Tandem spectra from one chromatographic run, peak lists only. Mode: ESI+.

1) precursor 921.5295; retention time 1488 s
strong (>30%): 625.223 626.226 627.223 643.233
medium (5-30%): 441.206 483.217 487.215 493.184 496.166 509.175 523.190 537.207 538.209 539.205 628.222 642.223 644.236 645.233 903.523 904.526 905.521 919.668 921.530
weak (<5%): 455.223 464.178 477.186 478.191 483.183 494.184 507.160 513.231 519.195 521.176 522.184 549.204 906.523

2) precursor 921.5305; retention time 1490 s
strong (>30%): 625.221 626.224 627.219 643.232
medium (5-30%): 455.225 464.175 483.219 493.178 494.184 495.160 522.181 524.182 537.204 628.221 642.225 644.234 645.229 903.519 904.520 905.520 921.528
weak (<5%): 427.192 449.152 478.190 479.195 496.165 507.160 509.172 510.179 521.172 523.187 533.173 538.207 593.195

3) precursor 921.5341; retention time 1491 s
strong (>30%): 625.221 626.224 627.219 643.232
medium (5-30%): 507.159 522.180 523.185 537.205 538.206 539.202 628.224 642.222 644.233 645.230 903.518 904.523 905.517 921.530
weak (<5%): 413.176 427.188 443.223 455.222 478.191 483.215 487.214 491.198 493.179 496.164 508.163 509.173 510.178 519.194 521.174 565.198 646.232 906.514

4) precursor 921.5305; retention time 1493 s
strong (>30%): 625.222 626.224 643.231
medium (5-30%): 464.176 483.219 493.180 494.186 507.156 509.174 522.180 537.205 538.208 627.220 628.221 642.222 644.235 645.231 903.518 904.522 905.519 921.528
weak (<5%): 428.196 475.213 478.191 484.223 487.212 495.158 496.164 510.178 519.193 520.164 521.172 523.188 539.202 593.198 646.232

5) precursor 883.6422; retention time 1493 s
strong (>30%): 883.643
medium (5-30%): 445.201 459.220 460.226 461.233 473.235 575.267 819.644 881.627
weak (<5%): 433.239

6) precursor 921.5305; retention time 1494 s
strong (>30%): 625.222 626.225 627.221 643.232
medium (5-30%): 464.177 483.218 493.179 495.158 496.166 507.160 520.166 522.182 523.189 537.206 538.209 628.224 642.225 644.236 645.232 903.520 904.522 905.520 921.530
weak (<5%): 441.205 442.213 455.221 484.224 487.214 494.184 498.204 499.212 509.173 519.195 539.203 593.194 906.521

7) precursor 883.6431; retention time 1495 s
strong (>30%): 883.643
medium (5-30%): 445.201 446.210 447.217 459.215 460.226 461.233 575.267 819.647 881.627

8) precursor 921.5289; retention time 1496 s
strong (>30%): 625.221 626.224 627.220 643.231
medium (5-30%): 464.175 483.216 493.178 509.173 522.181 523.187 537.205 538.208 539.204 628.221 642.223 644.234 645.229 903.518 904.521 905.518 921.529
weak (<5%): 469.199 494.185 495.158 496.163 507.157 510.175 514.235 519.196 520.165 521.171 524.180 534.180 549.204 565.200 593.193

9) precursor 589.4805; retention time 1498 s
strong (>30%): 589.480
medium (5-30%): 587.501

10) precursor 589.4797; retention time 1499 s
strong (>30%): 589.480
medium (5-30%): 589.429
weak (<5%): 589.393

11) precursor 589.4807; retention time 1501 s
strong (>30%): 589.480
medium (5-30%): 589.428

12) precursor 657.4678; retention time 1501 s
strong (>30%): 589.479 590.483
medium (5-30%): 90.977 591.486

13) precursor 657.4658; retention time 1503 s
strong (>30%): 589.480 590.484
medium (5-30%): 90.977 591.485

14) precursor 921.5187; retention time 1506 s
strong (>30%): 625.221 626.224 627.220 643.230
medium (5-30%): 521.171 522.179 523.187 537.204 538.207 628.222 642.225 644.233 645.230 903.518 904.522 905.517 921.528
weak (<5%): 455.222 457.239 463.168 464.175 478.189 483.218 487.212 493.177 494.184 495.158 498.202 504.169 507.159 509.170 519.195 520.164 539.206 565.199 646.228

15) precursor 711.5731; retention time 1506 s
strong (>30%): 711.573
medium (5-30%): 636.449

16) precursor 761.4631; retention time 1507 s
strong (>30%): 761.462
medium (5-30%): 417.206 419.221 431.186 432.192 433.238 434.242 445.201 446.205 447.218 459.217 460.224 461.231 462.235 474.238 701.441
weak (<5%): 418.214 445.238 446.246 473.232 505.222 533.255 702.443

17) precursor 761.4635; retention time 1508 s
strong (>30%): 761.464
medium (5-30%): 417.207 431.187 431.222 432.192 433.238 434.242 445.202 446.209 447.217 459.218 460.225 461.232 701.444
weak (<5%): 403.191 418.214 419.222 432.228 433.201 445.239 446.245 462.235 473.233 505.222 702.449

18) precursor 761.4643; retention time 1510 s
strong (>30%): 761.464
medium (5-30%): 417.207 418.214 419.223 431.188 431.221 433.239 434.242 445.202 445.240 446.210 447.217 459.218 460.226 461.233 533.254 701.443
weak (<5%): 403.190 432.191 432.231 462.237 473.233 474.240 505.224 702.446

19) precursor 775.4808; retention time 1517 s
strong (>30%): 775.480
medium (5-30%): 417.209 431.187 432.193 433.239 445.203 446.207 447.215 459.216 460.225 461.232 505.224

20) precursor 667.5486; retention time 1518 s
strong (>30%): 667.548
weak (<5%): 664.937

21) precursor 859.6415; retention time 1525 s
strong (>30%): 859.641
weak (<5%): 793.633

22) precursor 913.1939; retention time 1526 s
strong (>30%): 913.194
medium (5-30%): 73.047 357.068 845.663
weak (<5%): 207.033 911.670

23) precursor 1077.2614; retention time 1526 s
strong (>30%): 1077.264
medium (5-30%): 73.047

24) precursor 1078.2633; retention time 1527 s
strong (>30%): 1077.263 1078.264

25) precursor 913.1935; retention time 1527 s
strong (>30%): 913.195
weak (<5%): 73.047 207.032 281.052 355.070 356.072 357.068 845.666 911.673

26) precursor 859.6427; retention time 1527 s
strong (>30%): 859.642
weak (<5%): 317.209

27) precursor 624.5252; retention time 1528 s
strong (>30%): 624.526
medium (5-30%): 622.030

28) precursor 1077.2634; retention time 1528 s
strong (>30%): 1077.263
weak (<5%): 73.047 207.032 281.052 355.069 357.067 371.101 372.102

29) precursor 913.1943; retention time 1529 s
strong (>30%): 913.195
weak (<5%): 73.047 281.051 355.071 356.072 357.069 845.666 846.670 911.673

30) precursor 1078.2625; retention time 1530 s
strong (>30%): 1078.262
weak (<5%): 73.047 281.051 282.050 355.070 356.072 357.070

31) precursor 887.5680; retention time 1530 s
strong (>30%): 887.567
medium (5-30%): 431.186 432.192 433.239 445.202 446.208 447.217 459.218 460.225 461.232 462.235 473.233 505.224 533.255 819.646
weak (<5%): 405.208 417.207 418.215 419.222 431.224 432.230 433.203 434.244 445.238 448.220 459.253 474.240 477.227 487.249 489.263 506.227 519.240 534.258 593.275 820.650 885.656

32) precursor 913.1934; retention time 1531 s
strong (>30%): 913.194
medium (5-30%): 911.674
weak (<5%): 73.047 355.070 357.068 845.665 846.666

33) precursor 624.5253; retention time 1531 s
strong (>30%): 624.525
weak (<5%): 622.028

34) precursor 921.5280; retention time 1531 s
strong (>30%): 643.231 644.234 645.229 921.529
medium (5-30%): 495.159 507.159 509.173 522.181 523.189 537.205 538.209 539.204 625.221 626.223 627.217 642.225 646.233
weak (<5%): 475.213 487.213 494.188 496.166 497.171 508.167 510.180 521.179 524.188 583.210

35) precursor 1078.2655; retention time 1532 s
strong (>30%): 1078.264
weak (<5%): 73.047 283.049 357.068 373.101

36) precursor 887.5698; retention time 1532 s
strong (>30%): 887.570
medium (5-30%): 431.187 433.239 434.244 445.203 446.209 447.218 459.219 460.225 461.232 462.236 473.233 505.224 533.255
weak (<5%): 403.192 417.207 418.212 419.224 431.223 432.192 432.231 433.202 435.253 445.238 446.245 448.221 459.253 474.239 477.228 487.250 505.259 506.226 519.238 534.258 819.647 885.662

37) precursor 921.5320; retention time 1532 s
strong (>30%): 643.232 644.235 645.230 921.529
medium (5-30%): 487.213 495.159 507.159 509.173 522.181 523.189 524.185 537.207 538.210 539.205 625.221 626.223 627.218 642.225 646.232
weak (<5%): 455.195 455.224 475.212 483.218 494.186 496.164 499.213 503.244 510.182 511.181 520.165 521.174 525.189 555.218 583.210

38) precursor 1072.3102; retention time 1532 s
strong (>30%): 73.047 266.999 281.052 355.071 371.102 429.089
medium (5-30%): 147.066 149.046 207.033 208.033 221.085 223.064 225.044 250.968 265.020 268.000 282.053 283.030 283.048 285.010 297.083 298.084 299.062 300.064 324.987 341.018 356.071 357.067 359.029 372.103 373.101 430.090 431.087 445.121 446.121
weak (<5%): 268.979

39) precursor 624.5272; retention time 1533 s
strong (>30%): 623.523 624.526

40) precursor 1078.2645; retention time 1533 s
strong (>30%): 1078.266
weak (<5%): 73.047 267.000 281.053 355.070 356.072 357.070 371.103

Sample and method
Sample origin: Pseudo-nitzschia multistriata
Acquired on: Bruker Daltonics maXis series
Preparation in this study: Cells filtered, lyophilized, sequentially extracted with dichloromethane, dichloromethane:methanol 1:1 and methanol; C18 UPLC, water/acetonitrile with formic acid, positive ESI, Bruker maXis QToF data-dependent MS/MS.
Run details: medium: artificial sea water; material: cell pellet endo-metabolites
Project: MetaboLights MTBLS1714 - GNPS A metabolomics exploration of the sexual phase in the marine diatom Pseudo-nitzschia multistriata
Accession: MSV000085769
